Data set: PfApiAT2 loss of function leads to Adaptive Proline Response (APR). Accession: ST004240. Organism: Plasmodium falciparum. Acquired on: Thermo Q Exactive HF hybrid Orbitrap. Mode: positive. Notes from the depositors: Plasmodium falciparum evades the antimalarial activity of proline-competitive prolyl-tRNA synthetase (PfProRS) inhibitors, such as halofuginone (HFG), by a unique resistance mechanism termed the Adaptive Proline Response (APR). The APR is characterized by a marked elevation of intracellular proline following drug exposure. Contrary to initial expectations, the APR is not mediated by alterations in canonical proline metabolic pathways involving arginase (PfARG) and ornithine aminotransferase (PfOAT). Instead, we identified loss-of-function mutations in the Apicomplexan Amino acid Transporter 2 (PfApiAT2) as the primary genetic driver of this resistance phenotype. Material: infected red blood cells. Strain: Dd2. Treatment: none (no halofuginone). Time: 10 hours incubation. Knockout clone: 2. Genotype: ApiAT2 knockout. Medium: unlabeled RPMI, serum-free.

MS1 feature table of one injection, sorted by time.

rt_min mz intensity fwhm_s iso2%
4.56 172.060 3.0e5 10 -
4.56 186.213 2.3e6 6 -
4.56 186.208 5.5e5 4 -
4.56 334.277 3.3e5 5 -
4.57 216.095 2.7e5 5 -
4.58 118.065 1.0e6 17 -
4.59 187.218 1.2e6 12 -
4.59 148.060 2.8e5 5 -
4.61 640.584 2.9e5 1 -
4.61 186.213 2.7e6 4 -
4.61 139.050 1.2e6 7 -
4.61 83.576 8.2e5 6 -
4.61 190.071 7.5e5 7 -
4.61 86.095 6.1e5 13 -
4.61 220.081 6.0e5 9 -
4.61 284.347 4.1e5 9 -
4.61 499.056 3.2e5 14 -
4.62 186.228 2.5e6 9 -
4.62 130.050 1.0e6 9 -
4.62 83.060 5.4e5 8 -
4.62 334.348 3.1e5 5 -
4.62 186.240 3.7e5 4 -
4.63 599.502 5.8e5 4 -
4.63 82.945 2.4e5 10 -
4.64 602.521 4.6e5 3 -
4.65 216.085 2.0e6 240 -
4.65 362.341 6.3e5 5 -
4.66 304.299 3.1e5 12 -
4.66 601.518 9.7e5 4 -
4.66 332.330 5.0e5 4 -
4.66 270.315 4.6e5 9 -
4.66 313.273 2.8e5 4 -
4.67 83.576 1.0e6 4 -
4.67 603.534 8.1e5 3 -
4.67 298.346 4.4e5 5 -
4.67 448.050 3.6e5 4 -
4.67 212.074 3.3e5 21 -
4.67 83.827 2.9e5 7 -
4.67 348.325 2.7e5 9 -
4.67 577.517 2.6e5 4 -
